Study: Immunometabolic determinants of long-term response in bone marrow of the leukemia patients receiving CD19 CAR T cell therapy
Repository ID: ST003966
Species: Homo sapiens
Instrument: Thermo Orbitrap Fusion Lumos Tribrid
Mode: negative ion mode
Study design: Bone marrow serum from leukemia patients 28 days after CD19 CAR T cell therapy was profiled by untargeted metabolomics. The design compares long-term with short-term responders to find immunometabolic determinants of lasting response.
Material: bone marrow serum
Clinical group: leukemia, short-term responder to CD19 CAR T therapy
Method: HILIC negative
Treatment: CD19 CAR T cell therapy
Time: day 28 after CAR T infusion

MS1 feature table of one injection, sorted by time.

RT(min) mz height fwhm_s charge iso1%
6.53 203.083 3.0e6 4 1 11
6.53 189.040 5.6e6 3 1 7
6.54 119.035 2.3e6 6 1 5
6.54 158.939 1.6e6 13 - -
6.56 215.033 2.8e6 7 - -
6.56 188.093 2.4e6 4 1 8
6.58 201.088 4.3e6 3 1 6
6.58 186.077 1.5e6 3 1 8
6.59 183.077 1.3e6 2 1 8
6.61 130.087 8.5e6 6 1 7
6.61 103.004 4.8e6 3 1 3
6.61 104.010 1.8e6 3 - -
6.75 89.024 1.5e7 5 - -
6.75 287.994 4.2e6 22 1 14
6.77 130.087 7.9e6 4 1 7
6.79 89.025 1.3e7 2 - -
6.89 156.991 1.1e8 5 1 4
6.89 352.945 1.2e7 4 1 9
6.89 450.922 6.0e6 4 1 11
6.89 254.968 4.7e6 4 1 7
6.89 548.900 1.5e6 4 1 13
6.99 148.044 2.1e6 5 - -
7.05 112.986 5.7e6 2 - -
7.08 116.928 1.8e6 14 - -
7.12 217.048 2.5e6 7 1 6
7.15 116.035 1.9e6 3 1 4
7.19 112.986 6.8e6 12 - -
7.20 215.033 1.7e7 8 1 7
7.20 126.020 1.4e6 5 1 6
7.21 113.024 3.7e6 3 - -
7.21 242.052 2.5e6 8 1 6
7.21 116.072 2.1e6 2 - -
7.22 89.024 1.7e7 7 - -
7.22 287.994 3.8e6 8 1 14
7.22 146.082 2.1e6 5 1 7
7.23 269.088 1.9e6 7 1 9
7.24 71.014 2.7e6 13 1 5
7.25 112.986 5.0e6 2 - -
7.26 89.024 1.9e7 4 1 0
7.26 116.072 7.1e6 4 1 5
7.26 113.024 6.5e6 8 1 6
7.26 101.024 4.6e6 5 1 1
7.26 143.035 4.2e6 5 1 7
7.26 119.035 3.8e6 10 - -
7.26 161.046 3.8e6 13 1 7
7.26 296.135 1.4e6 4 1 10
7.26 131.035 1.4e6 9 1 6
7.27 124.122 4.1e7 4 1 0
7.27 304.185 9.4e6 4 1 12
7.27 181.072 3.5e6 3 1 7
7.28 198.075 1.7e6 4 1 7
7.29 124.122 2.4e7 2 1 10
7.29 89.025 1.4e7 2 - -
7.29 206.125 1.4e7 4 1 8
7.29 370.131 2.7e6 2 1 13
7.29 288.128 2.4e6 3 1 10
7.29 452.135 2.2e6 3 1 15
7.31 179.056 1.8e7 13 1 7
7.31 141.022 1.2e7 3 - -
7.31 239.077 3.1e6 13 - -
7.31 127.001 2.5e6 3 - -
7.31 171.028 2.2e6 8 1 6
7.31 321.080 1.6e6 9 1 14
7.33 178.296 1.7e6 2 - -
7.34 141.017 6.5e8 8 1 4
7.34 305.023 2.2e8 7 1 9
7.34 223.020 9.5e7 7 1 7
7.34 291.008 1.4e6 6 1 12
7.34 373.011 1.3e6 6 1 11
7.35 469.029 9.5e7 6 1 13
7.35 551.033 4.7e7 6 1 15
7.35 797.042 2.4e6 6 1 25
7.36 387.026 1.9e8 6 1 11
7.36 633.036 2.1e7 6 1 17
7.36 715.039 9.9e6 6 1 21
7.36 182.032 5.3e6 3 - -
7.37 141.023 6.6e6 7 - -
7.37 305.044 1.8e6 6 - -
7.38 124.007 2.3e6 3 - -
7.39 119.035 3.3e6 5 - -
7.42 89.024 1.0e7 5 - -
7.44 124.122 2.7e6 9 - -
7.46 210.038 2.6e6 3 1 6
7.47 128.035 5.2e6 3 1 5
7.49 121.044 3.6e7 2 1 11
7.49 307.032 3.3e6 3 1 10
7.49 121.044 8.7e7 2 1 4
7.49 77.055 9.0e6 2 1 3
7.49 225.029 6.1e6 3 1 7
7.49 265.078 6.1e6 2 - -
7.49 203.047 3.1e6 2 1 7
7.49 309.042 2.3e6 2 1 8
7.49 120.038 1.8e6 2 - -
7.49 287.060 1.7e6 2 - -
7.49 102.028 1.6e6 2 - -
7.53 387.026 7.6e6 5 1 11
7.54 469.029 3.1e6 5 1 14
7.54 119.017 1.5e6 4 - -
7.54 551.033 1.3e6 4 1 16
7.55 89.024 6.5e6 6 - -
7.57 119.017 1.8e6 4 1 4
7.57 102.056 1.2e6 4 1 5
7.58 89.025 5.3e6 2 - -
7.58 124.122 2.1e6 9 - -
7.59 121.044 1.9e7 2 1 5
7.59 112.986 4.3e6 3 - -
7.59 225.029 3.1e6 2 1 5
7.59 77.055 2.0e6 2 - -
7.59 307.032 1.7e6 3 1 10
7.59 203.047 1.2e6 2 1 8
7.60 117.019 1.6e6 2 - -
7.62 221.031 2.4e6 7 1 3
7.65 89.024 5.9e6 4 - -
7.68 89.025 5.1e6 2 - -
7.72 112.986 4.5e6 2 - -
7.74 112.986 5.1e6 3 - -
7.81 112.986 5.3e6 3 - -
7.81 89.025 4.9e6 2 - -
7.84 112.986 5.5e6 2 - -
7.95 89.024 6.4e6 12 - -
7.95 220.119 1.8e6 4 1 9
7.95 146.082 1.4e6 4 1 6
7.96 130.051 4.1e6 4 1 6
7.97 88.040 1.7e7 4 1 0
7.97 119.017 2.3e6 6 1 4
7.97 287.994 2.2e6 6 1 14
7.97 170.043 2.1e6 5 1 5
7.97 196.994 1.3e6 8 1 2
7.98 172.958 2.7e6 13 - -
8.02 283.114 2.1e6 3 1 8
8.02 212.065 1.8e6 4 1 6
8.02 112.986 6.7e6 11 - -
8.12 112.986 5.9e6 2 - -
8.14 89.025 5.0e6 2 - -
8.14 118.051 3.8e6 2 - -
8.15 173.093 3.8e6 4 1 8
8.17 112.986 6.5e6 6 - -
8.17 259.091 4.4e6 4 1 9
8.17 200.054 1.8e6 7 1 7
8.18 118.051 1.1e7 5 1 0
8.18 74.025 1.4e6 4 1 2
8.19 292.016 1.3e6 5 1 10
8.19 127.051 1.7e6 3 1 5
8.25 112.986 6.8e6 9 - -
8.26 341.109 2.9e6 3 1 13
8.28 74.025 2.7e6 2 1 4
8.29 239.077 3.9e6 3 1 9
8.29 215.033 3.5e6 3 1 7
8.29 179.056 3.5e6 3 1 6
8.30 74.025 5.3e6 3 1 2
8.30 172.958 4.0e6 11 - -
8.34 89.025 5.0e6 2 - -
8.39 224.055 3.7e6 4 1 8
8.39 306.058 1.4e6 4 1 10
8.40 184.062 6.2e6 3 1 9
8.43 232.925 1.5e6 27 - -
8.45 227.065 1.7e6 3 1 7
8.47 402.165 2.9e6 3 1 14
8.47 242.080 1.7e6 3 1 7
8.47 316.117 1.3e6 3 1 11
8.48 145.062 1.2e8 3 1 6
8.48 313.113 1.3e7 5 1 10
8.48 127.051 8.5e6 3 1 6
8.48 89.025 4.6e6 2 - -
8.48 128.035 3.2e6 3 1 6
8.48 191.020 1.8e6 3 1 6
8.50 481.164 1.6e6 5 1 19
8.52 89.024 5.2e6 6 - -
8.53 112.986 5.9e6 2 - -
8.54 272.086 3.7e6 4 1 9
8.54 74.025 2.0e6 2 1 2
8.55 104.035 1.7e7 4 1 3
8.55 231.060 3.0e6 3 1 7
8.55 278.000 2.0e6 4 - -
8.62 131.046 1.2e7 4 1 4
8.62 179.056 8.5e6 3 1 7
8.62 239.077 6.3e6 3 1 9
8.62 89.024 5.4e6 5 - -
8.62 215.033 2.5e6 3 1 7
8.62 285.082 2.0e6 3 1 9
8.62 113.036 1.9e6 4 1 4
8.64 112.986 6.8e6 2 - -
8.66 112.986 6.8e6 11 - -
8.66 175.072 1.9e6 3 1 6
8.67 214.049 2.0e6 3 1 6
8.67 174.088 8.0e6 3 1 7
8.67 131.083 7.0e6 3 1 5
8.67 371.166 1.4e6 3 1 12
8.68 89.024 5.3e6 2 - -
8.68 256.091 1.5e6 3 1 9
8.76 232.925 1.6e6 10 - -
8.78 172.958 2.4e6 11 - -
8.80 112.986 6.5e6 2 - -
8.83 101.024 4.7e6 5 1 5
8.89 112.986 7.1e6 6 - -
8.90 193.035 1.7e6 4 - -
8.92 154.062 4.1e6 7 1 7
8.92 101.025 1.5e6 2 - -
8.93 112.986 6.6e6 11 - -
8.94 89.025 4.9e6 2 - -
8.94 195.051 1.8e6 12 1 7
8.95 146.046 2.7e7 2 1 6
8.95 315.081 3.1e6 2 1 11
8.95 128.035 2.4e6 2 1 5
8.95 102.056 2.3e6 2 1 5
8.95 337.063 2.2e6 2 1 11
8.95 359.045 1.6e6 2 1 10
8.99 78.959 1.8e6 2 - -
9.01 96.970 4.5e6 5 - -
9.01 78.959 2.5e6 4 - -
9.05 191.020 7.6e6 11 1 7
9.05 195.045 4.6e6 11 1 7
9.05 132.030 2.6e6 3 1 4
9.06 352.997 6.7e6 3 1 11
9.06 356.993 2.5e6 3 1 10
9.07 133.014 1.5e6 12 1 5
9.13 344.005 1.7e6 15 - -
9.18 274.104 2.6e6 2 1 11
9.24 343.995 2.1e8 13 1 14
9.24 342.000 1.4e7 13 1 10
9.24 300.005 4.0e6 13 1 10
9.26 173.104 2.7e6 4 1 7
9.26 112.937 1.8e6 3 - -
9.27 89.024 6.3e6 19 - -
9.28 96.960 7.7e6 2 - -
9.28 112.986 3.9e6 3 - -
9.29 145.098 6.8e6 5 1 6
9.31 96.960 7.5e7 2 1 0
9.31 194.928 3.1e7 2 1 0
9.31 174.937 1.7e6 3 - -
9.33 195.045 2.2e7 11 1 7
9.33 191.020 2.0e7 11 1 7
9.33 89.024 6.0e6 11 1 5
9.33 111.009 1.3e6 11 1 12
9.34 131.083 3.3e6 3 1 6
9.35 112.986 5.1e6 2 - -
9.37 131.083 3.0e6 4 - -
9.42 296.038 1.0e7 3 1 8
9.43 239.017 1.5e7 4 1 5
9.43 260.998 2.0e6 5 1 5
9.44 112.986 5.5e6 7 - -
9.49 112.986 6.3e6 4 - -
9.51 89.024 5.4e6 108 - -
9.57 112.986 5.5e6 10 - -
9.67 201.026 8.6e6 27 - -
9.67 202.027 2.3e6 25 1 8
9.87 112.986 4.9e6 15 - -
9.97 112.986 4.5e6 12 - -
10.11 112.986 3.6e6 5 - -
10.19 217.003 3.3e7 22 1 7
10.19 374.992 4.9e6 20 1 11
10.19 232.975 2.6e6 118 1 6
10.27 112.986 3.7e6 8 - -
10.32 112.986 3.9e6 4 - -
10.70 112.986 6.0e6 53 - -
11.27 112.986 5.9e6 7 - -
11.30 89.025 4.5e6 2 - -
11.53 112.986 6.7e6 16 - -
11.70 89.025 4.8e6 2 - -
11.77 112.986 7.8e6 16 - -
11.92 112.986 7.2e6 6 - -
11.94 89.024 5.1e6 15 - -
11.97 112.986 7.3e6 8 - -
12.18 112.986 7.2e6 16 - -
12.24 89.024 4.9e6 10 - -
12.32 112.986 6.7e6 2 - -
12.44 89.024 4.5e6 9 - -
12.50 89.025 3.7e6 2 - -
12.50 116.929 1.5e6 2 - -
12.53 116.928 1.7e6 11 - -
12.58 112.986 7.1e6 15 - -
12.60 112.986 7.1e6 2 - -
12.61 89.024 4.2e6 18 - -
12.77 116.929 2.0e6 2 - -
12.84 112.986 6.9e6 26 - -
13.03 116.928 2.3e6 22 - -
13.29 112.986 7.1e6 20 - -
13.42 116.928 2.1e6 8 - -
13.48 112.986 6.9e6 2 - -
13.50 112.986 6.9e6 2 - -
13.55 116.929 2.2e6 2 - -
13.64 116.928 2.4e6 11 - -
13.80 172.958 1.9e6 140 - -
13.82 112.986 7.6e6 26 - -
13.93 116.928 2.0e6 9 - -
13.94 89.025 2.7e6 2 - -
14.08 112.986 7.1e6 2 - -
14.09 116.929 1.9e6 2 - -
14.17 116.929 1.9e6 2 - -
14.29 255.233 3.1e6 192 - -
14.32 116.928 2.0e6 11 - -
14.35 116.929 1.9e6 2 - -
14.48 89.024 3.0e6 8 - -
14.50 89.025 2.7e6 2 - -
14.50 116.929 1.9e6 2 - -
14.64 112.986 8.2e6 36 - -
14.77 112.986 8.4e6 4 - -
14.84 112.986 8.6e6 5 - -
14.84 293.176 2.3e6 110 - -
14.94 112.986 8.8e6 7 - -
14.94 283.264 3.8e6 147 - -
14.94 311.169 2.2e6 103 - -
14.97 116.928 2.3e6 8 - -
14.98 287.994 5.7e6 41 - -
